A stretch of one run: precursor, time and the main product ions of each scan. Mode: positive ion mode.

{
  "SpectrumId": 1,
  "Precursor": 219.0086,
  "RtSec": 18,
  "peaks": [[70.033, 108], [72.050, 214], [79.022, 20], [84.013, 22], [84.051, 1000], [85.052, 80], [87.010, 22], [96.016, 25], [96.053, 156], [97.001, 19], [98.031, 20], [98.069, 51], [102.028, 128], [104.079, 270], [108.053, 25], [112.086, 501], [114.029, 32], [116.045, 30], [128.045, 117], [129.077, 24], [129.114, 37], [130.062, 477], [142.029, 22], [142.064, 88], [144.078, 161], [147.091, 75], [148.095, 28], [154.062, 21], [156.079, 641], [157.081, 42], [200.073, 25], [201.140, 47]]
}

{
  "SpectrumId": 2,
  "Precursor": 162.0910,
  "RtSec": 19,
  "peaks": [[58.033, 28], [60.048, 26], [70.035, 12], [84.014, 16], [84.050, 11], [84.999, 535], [86.002, 39], [98.032, 12], [102.064, 984], [103.012, 786], [103.068, 46], [104.016, 22], [116.045, 43], [121.025, 10], [162.091, 1000]]
}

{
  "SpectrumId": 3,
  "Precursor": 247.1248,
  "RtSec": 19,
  "peaks": [[70.034, 75], [71.017, 11], [72.049, 22], [82.035, 41], [84.051, 168], [87.001, 10], [97.049, 23], [98.032, 19], [100.048, 84], [114.067, 45], [116.045, 19], [127.062, 11], [128.046, 154], [129.050, 12], [130.026, 14], [130.073, 227], [142.063, 1000], [143.067, 63], [144.078, 47], [158.070, 28], [161.045, 10], [175.099, 11], [184.084, 13], [185.073, 13], [186.094, 13], [188.072, 52], [230.097, 39], [247.125, 49]]
}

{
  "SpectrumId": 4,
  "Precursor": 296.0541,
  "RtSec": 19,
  "peaks": [[70.035, 270], [72.050, 298], [84.050, 200], [86.067, 372], [97.001, 181], [98.034, 145], [102.027, 157], [104.080, 1000], [110.044, 172], [114.029, 243], [116.045, 938], [118.060, 408], [128.046, 265], [130.025, 116], [130.062, 119], [134.036, 200], [136.051, 182], [144.043, 222], [150.034, 117], [152.012, 125], [152.049, 130], [154.028, 177], [156.055, 140], [161.973, 159], [166.030, 156], [194.027, 226], [198.095, 207], [211.054, 253], [214.090, 185], [230.125, 131], [236.976, 328], [242.087, 355], [259.080, 132], [259.115, 340], [260.097, 306], [296.055, 138]]
}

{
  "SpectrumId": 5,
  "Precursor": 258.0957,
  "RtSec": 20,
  "peaks": [[71.041, 21], [80.019, 12], [84.051, 13], [84.998, 11], [86.067, 210], [98.957, 115], [104.080, 578], [105.083, 27], [110.045, 11], [123.030, 12], [124.014, 1000], [124.975, 832], [125.018, 58], [125.979, 10], [126.041, 13], [130.061, 12], [142.988, 18], [166.042, 128], [184.054, 498], [185.058, 21], [212.084, 14], [258.095, 52]]
}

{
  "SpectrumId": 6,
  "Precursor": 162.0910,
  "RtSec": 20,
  "peaks": [[60.048, 30], [70.034, 43], [74.030, 13], [84.016, 39], [84.050, 38], [84.999, 509], [86.002, 21], [95.031, 13], [98.033, 83], [102.028, 30], [102.064, 1000], [103.011, 835], [103.068, 26], [104.018, 30], [110.047, 14], [116.045, 87], [129.055, 12], [162.091, 939]]
}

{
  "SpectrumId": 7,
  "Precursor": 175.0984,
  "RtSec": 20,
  "peaks": [[60.023, 11], [68.017, 315], [68.966, 11], [69.022, 37], [70.033, 1000], [71.017, 40], [71.036, 28], [72.050, 85], [84.051, 62], [84.998, 54], [86.031, 125], [87.015, 15], [88.010, 19], [88.046, 11], [97.048, 18], [98.032, 95], [110.982, 13], [112.059, 26], [114.030, 78], [116.045, 127], [128.046, 682], [129.050, 73], [130.073, 231], [131.075, 15], [158.069, 29], [175.099, 66]]
}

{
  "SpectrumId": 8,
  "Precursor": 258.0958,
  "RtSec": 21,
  "peaks": [[70.033, 12], [71.041, 12], [80.020, 13], [84.051, 26], [84.998, 14], [86.067, 159], [87.070, 10], [97.000, 10], [98.956, 96], [104.080, 462], [105.083, 18], [110.044, 15], [124.014, 1000], [124.975, 653], [125.018, 51], [125.978, 11], [126.020, 12], [126.042, 31], [142.064, 12], [142.988, 12], [166.042, 94], [182.073, 15], [184.054, 368], [185.057, 15], [212.085, 13], [216.105, 12], [258.096, 30]]
}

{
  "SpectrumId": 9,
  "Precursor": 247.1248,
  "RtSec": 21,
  "peaks": [[70.034, 127], [72.050, 142], [82.036, 63], [84.015, 77], [84.051, 262], [84.999, 62], [86.031, 34], [86.067, 67], [87.002, 44], [95.980, 69], [97.048, 33], [100.047, 79], [102.028, 48], [110.037, 32], [112.015, 42], [113.008, 577], [114.012, 35], [114.066, 47], [116.045, 100], [118.061, 39], [128.046, 209], [130.026, 64], [130.073, 209], [131.033, 35], [140.047, 33], [142.063, 1000], [143.067, 67], [144.079, 61], [158.071, 40], [161.046, 59], [168.082, 77], [186.093, 234], [188.073, 55], [214.089, 41], [230.096, 44], [247.124, 43]]
}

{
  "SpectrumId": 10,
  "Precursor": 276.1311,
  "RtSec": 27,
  "peaks": [[81.003, 35], [84.051, 65], [84.999, 75], [86.031, 45], [86.067, 330], [87.002, 120], [88.010, 123], [96.017, 38], [97.000, 89], [98.031, 39], [98.069, 109], [112.013, 227], [114.028, 53], [126.030, 37], [127.015, 73], [128.082, 143], [132.077, 145], [138.031, 50], [140.084, 74], [143.035, 154], [144.043, 42], [144.079, 45], [152.085, 35], [156.044, 80], [161.047, 222], [164.086, 86], [168.081, 51], [170.097, 83], [182.096, 42], [210.095, 69], [212.111, 406], [230.123, 1000], [231.125, 101], [258.118, 265], [259.122, 44], [276.129, 79]]
}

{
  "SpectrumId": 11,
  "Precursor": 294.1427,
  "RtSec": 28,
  "peaks": [[84.051, 64], [84.999, 21], [86.067, 96], [87.002, 70], [88.010, 92], [97.000, 69], [98.069, 55], [112.013, 88], [116.081, 21], [127.014, 65], [128.082, 111], [132.077, 65], [138.031, 35], [140.084, 29], [143.034, 125], [144.079, 43], [152.085, 19], [156.044, 38], [161.047, 200], [164.085, 59], [166.051, 32], [168.081, 46], [170.096, 41], [182.098, 28], [194.099, 32], [210.095, 70], [212.111, 339], [213.114, 37], [220.064, 26], [230.123, 1000], [231.126, 95], [248.134, 41], [258.119, 448], [259.122, 50], [276.131, 212], [277.135, 27]]
}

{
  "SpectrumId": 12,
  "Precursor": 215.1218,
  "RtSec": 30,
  "peaks": [[70.034, 474], [71.040, 50], [72.050, 753], [73.054, 18], [82.032, 26], [84.015, 44], [84.051, 95], [84.999, 125], [86.066, 82], [91.025, 21], [93.040, 20], [95.032, 43], [98.032, 43], [99.041, 39], [103.025, 33], [107.036, 26], [110.045, 86], [116.044, 1000], [117.049, 47], [120.057, 20], [121.054, 24], [125.048, 17], [129.077, 43], [132.078, 25], [136.025, 22], [136.051, 33], [138.036, 19], [142.062, 43], [146.039, 18], [152.046, 30], [154.065, 22], [168.117, 28], [182.073, 30], [197.080, 19], [198.067, 19], [215.125, 39]]
}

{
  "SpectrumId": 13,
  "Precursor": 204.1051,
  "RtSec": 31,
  "peaks": [[68.018, 42], [69.038, 143], [70.034, 75], [74.029, 14], [81.039, 12], [84.015, 52], [84.051, 16], [85.060, 25], [86.067, 11], [88.010, 27], [90.026, 92], [96.016, 27], [98.069, 928], [99.072, 50], [102.027, 53], [114.029, 128], [116.044, 16], [116.081, 40], [142.026, 38], [144.079, 14], [158.096, 1000], [159.099, 48], [174.056, 31]]
}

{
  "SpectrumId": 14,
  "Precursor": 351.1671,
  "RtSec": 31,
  "peaks": [[84.051, 71], [86.067, 176], [96.017, 68], [97.001, 65], [108.017, 46], [120.055, 71], [128.082, 72], [129.078, 85], [130.025, 44], [135.059, 43], [138.033, 52], [144.042, 56], [152.084, 42], [154.028, 174], [156.045, 62], [161.047, 45], [164.086, 630], [165.088, 59], [166.064, 51], [168.080, 109], [189.104, 65], [194.099, 120], [196.115, 98], [199.091, 46], [202.052, 149], [212.110, 330], [213.114, 78], [220.064, 60], [230.122, 678], [231.126, 66], [267.120, 1000], [268.123, 127], [269.135, 41], [297.132, 180], [315.143, 224], [333.157, 65]]
}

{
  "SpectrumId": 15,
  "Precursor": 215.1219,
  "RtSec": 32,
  "peaks": [[70.033, 525], [71.038, 80], [72.050, 777], [84.015, 61], [84.053, 115], [86.068, 74], [98.033, 37], [98.072, 39], [99.040, 192], [100.047, 56], [110.033, 43], [115.031, 30], [116.044, 1000], [117.047, 64], [120.056, 51], [122.073, 32], [130.061, 62], [131.062, 47], [139.062, 38], [142.061, 70], [144.053, 31], [148.052, 30], [156.056, 37], [167.065, 38], [168.042, 38], [168.117, 265], [170.071, 32], [171.069, 30], [193.083, 33], [197.083, 32]]
}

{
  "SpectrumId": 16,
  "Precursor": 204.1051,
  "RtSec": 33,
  "peaks": [[68.017, 43], [69.038, 89], [70.034, 58], [84.015, 80], [85.059, 11], [88.010, 41], [90.026, 66], [96.016, 39], [96.054, 10], [98.068, 632], [99.072, 31], [101.069, 10], [102.028, 86], [114.029, 191], [116.045, 52], [116.080, 25], [142.027, 59], [158.096, 1000], [159.099, 84]]
}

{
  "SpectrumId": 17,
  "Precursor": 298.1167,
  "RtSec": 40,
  "peaks": [[84.015, 39], [84.052, 54], [87.001, 103], [91.025, 134], [95.031, 54], [99.027, 52], [103.027, 108], [105.043, 97], [107.023, 39], [110.045, 116], [120.055, 523], [121.058, 78], [129.044, 49], [130.041, 247], [131.033, 313], [132.057, 353], [134.073, 58], [144.058, 226], [146.072, 41], [156.058, 242], [157.061, 51], [162.070, 97], [166.064, 50], [168.061, 54], [170.075, 66], [174.071, 112], [178.066, 49], [181.048, 36], [198.072, 143], [216.085, 237], [234.097, 1000], [235.099, 146], [252.108, 43], [262.093, 378], [263.096, 51], [280.103, 133]]
}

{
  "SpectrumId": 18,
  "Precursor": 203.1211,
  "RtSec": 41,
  "peaks": [[68.018, 12], [79.023, 11], [82.036, 14], [83.986, 12], [84.015, 23], [84.053, 19], [86.067, 1000], [87.069, 43], [88.009, 43], [91.026, 27], [98.069, 101], [98.948, 15], [99.070, 16], [102.027, 56], [103.027, 27], [110.043, 22], [112.085, 17], [116.045, 63], [119.060, 12], [120.056, 20], [121.046, 18], [124.051, 17], [128.043, 13], [128.999, 10], [132.078, 386], [133.083, 12], [142.064, 16], [156.058, 12], [157.993, 12], [158.096, 377], [159.101, 21], [166.074, 12]]
}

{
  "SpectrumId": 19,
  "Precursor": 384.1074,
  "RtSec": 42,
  "peaks": [[136.038, 134], [148.040, 25], [162.056, 221], [163.059, 23], [188.037, 134], [189.040, 16], [192.033, 148], [193.034, 13], [206.050, 123], [216.034, 13], [234.046, 158], [235.050, 22], [252.058, 1000], [253.061, 101], [254.063, 10], [384.107, 33]]
}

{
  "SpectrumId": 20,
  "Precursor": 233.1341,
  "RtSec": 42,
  "peaks": [[74.029, 221], [84.015, 15], [84.051, 24], [84.999, 1000], [86.001, 75], [86.067, 224], [87.071, 12], [91.027, 15], [95.033, 13], [96.052, 12], [99.042, 24], [103.026, 44], [105.043, 11], [107.023, 15], [110.042, 22], [120.056, 85], [121.039, 11], [124.086, 13], [128.046, 12], [129.051, 22], [132.060, 12], [132.078, 94], [142.099, 21], [143.098, 13], [144.080, 82], [157.086, 11], [167.095, 11], [168.118, 21], [173.059, 83], [187.126, 40]]
}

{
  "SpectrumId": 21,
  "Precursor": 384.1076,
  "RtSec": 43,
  "peaks": [[136.038, 129], [148.038, 16], [162.056, 221], [163.059, 16], [188.038, 142], [189.040, 15], [192.033, 131], [193.036, 15], [206.050, 102], [216.033, 17], [234.046, 158], [235.050, 15], [252.058, 1000], [253.061, 107], [254.063, 12], [384.106, 27]]
}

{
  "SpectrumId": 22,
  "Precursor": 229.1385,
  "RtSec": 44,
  "peaks": [[68.017, 13], [70.034, 1000], [74.029, 42], [84.050, 76], [84.999, 942], [86.002, 21], [86.067, 48], [95.031, 21], [98.068, 12], [103.026, 17], [107.037, 14], [110.044, 14], [113.082, 22], [117.026, 13], [122.045, 18], [129.053, 26], [129.077, 20], [130.041, 20], [132.058, 15], [134.040, 12], [136.909, 14], [142.062, 17], [144.079, 124], [152.059, 13], [156.055, 26], [156.081, 23], [157.076, 16], [159.071, 16], [164.046, 12], [165.118, 13], [173.061, 85], [175.097, 16], [182.073, 13], [183.130, 36], [185.048, 19], [229.138, 82]]
}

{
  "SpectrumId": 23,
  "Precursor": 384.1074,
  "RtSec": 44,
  "peaks": [[120.056, 10], [136.038, 158], [137.040, 11], [148.039, 24], [162.056, 254], [163.059, 23], [188.038, 160], [189.040, 16], [192.033, 171], [193.034, 13], [206.049, 116], [216.035, 12], [234.046, 169], [235.048, 20], [252.058, 1000], [253.061, 106], [254.063, 16], [384.107, 30]]
}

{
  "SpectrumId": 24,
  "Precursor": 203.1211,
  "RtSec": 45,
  "peaks": [[70.034, 40], [82.035, 43], [84.052, 85], [86.067, 1000], [87.070, 123], [98.068, 84], [98.954, 29], [112.086, 35], [132.078, 348], [158.097, 203]]
}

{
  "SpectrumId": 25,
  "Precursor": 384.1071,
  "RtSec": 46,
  "peaks": [[120.055, 43], [136.038, 144], [148.039, 23], [162.056, 230], [163.059, 22], [188.038, 143], [189.040, 15], [192.033, 126], [193.035, 16], [198.073, 26], [206.050, 106], [216.035, 14], [228.087, 10], [234.046, 167], [235.048, 19], [246.097, 11], [252.058, 1000], [253.061, 101], [254.062, 14], [264.111, 16], [301.106, 39], [331.119, 10], [349.130, 11], [384.108, 23]]
}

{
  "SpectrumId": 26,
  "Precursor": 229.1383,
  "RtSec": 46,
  "peaks": [[68.017, 36], [70.034, 520], [71.038, 20], [74.028, 20], [83.030, 35], [84.051, 62], [84.999, 1000], [86.003, 17], [86.068, 58], [93.017, 15], [95.032, 34], [97.996, 14], [98.945, 21], [103.028, 15], [109.998, 18], [110.043, 51], [111.042, 15], [113.080, 16], [113.939, 16], [120.054, 53], [125.045, 30], [129.053, 34], [130.040, 15], [135.040, 14], [136.905, 15], [141.083, 25], [144.079, 86], [156.055, 25], [156.083, 14], [157.080, 20], [167.039, 15], [173.062, 102], [182.074, 24], [183.128, 15], [227.104, 14], [229.137, 37]]
}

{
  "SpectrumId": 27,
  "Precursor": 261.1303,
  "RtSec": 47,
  "peaks": [[69.037, 20], [83.030, 17], [84.015, 1000], [84.051, 70], [84.999, 45], [85.022, 16], [86.021, 16], [86.067, 641], [102.027, 268], [110.044, 27], [113.042, 23], [116.045, 222], [120.055, 38], [129.041, 22], [130.040, 30], [132.056, 24], [132.077, 481], [137.024, 22], [140.048, 32], [141.041, 29], [142.061, 18], [144.041, 22], [144.057, 17], [145.051, 26], [152.086, 16], [155.058, 18], [158.093, 28], [159.068, 25], [162.054, 18], [178.053, 17], [182.074, 20], [185.049, 17], [197.110, 252], [198.094, 17], [215.122, 17], [243.119, 48]]
}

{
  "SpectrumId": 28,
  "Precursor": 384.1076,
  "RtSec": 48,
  "peaks": [[91.026, 17], [110.044, 17], [120.055, 176], [132.056, 19], [136.038, 162], [143.062, 25], [144.059, 22], [148.039, 17], [154.027, 40], [156.055, 21], [162.056, 273], [163.060, 26], [171.059, 60], [188.037, 150], [192.033, 160], [198.073, 113], [199.077, 18], [202.061, 38], [206.049, 122], [210.074, 30], [223.089, 30], [228.087, 33], [234.047, 151], [235.050, 23], [246.098, 51], [250.082, 16], [252.058, 1000], [253.061, 92], [264.109, 110], [283.099, 21], [301.106, 172], [302.107, 32], [313.108, 19], [331.118, 45], [349.131, 59], [384.105, 29]]
}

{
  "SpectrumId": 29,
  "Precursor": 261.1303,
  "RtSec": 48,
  "peaks": [[70.034, 53], [82.035, 41], [84.015, 1000], [84.051, 178], [84.999, 97], [86.067, 573], [87.070, 43], [96.013, 33], [98.069, 48], [98.948, 41], [102.027, 292], [103.029, 31], [110.044, 81], [112.057, 30], [113.045, 30], [115.036, 29], [116.045, 764], [120.055, 79], [128.046, 53], [129.042, 29], [129.078, 57], [130.039, 139], [130.061, 43], [132.078, 345], [134.035, 36], [138.067, 58], [140.048, 61], [144.042, 32], [150.071, 38], [152.084, 69], [197.109, 308], [200.071, 42], [214.128, 44], [215.127, 36], [216.102, 30], [243.118, 52]]
}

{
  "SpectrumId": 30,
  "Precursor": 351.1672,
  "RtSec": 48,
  "peaks": [[70.033, 31], [81.005, 25], [84.014, 33], [84.051, 37], [85.009, 38], [86.067, 110], [97.001, 43], [108.018, 234], [110.044, 30], [112.014, 33], [126.030, 32], [128.045, 29], [129.077, 49], [132.056, 47], [132.077, 114], [136.016, 63], [136.050, 45], [138.031, 67], [140.048, 91], [143.095, 82], [154.027, 28], [156.045, 91], [164.086, 47], [174.056, 47], [178.067, 33], [189.104, 64], [194.097, 25], [210.094, 40], [221.112, 625], [222.115, 80], [251.124, 64], [267.119, 1000], [268.124, 98], [269.133, 38], [297.133, 47], [315.145, 69]]
}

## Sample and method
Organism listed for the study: Several mushrooms species
Mass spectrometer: impact HD
Sample: setting: wild collected, mushroom festival, rural; material: mushroom fruiting body tissue; extract: methanol
Dataset: Mount Pisgah Mushrooms 2019 Samples
MassIVE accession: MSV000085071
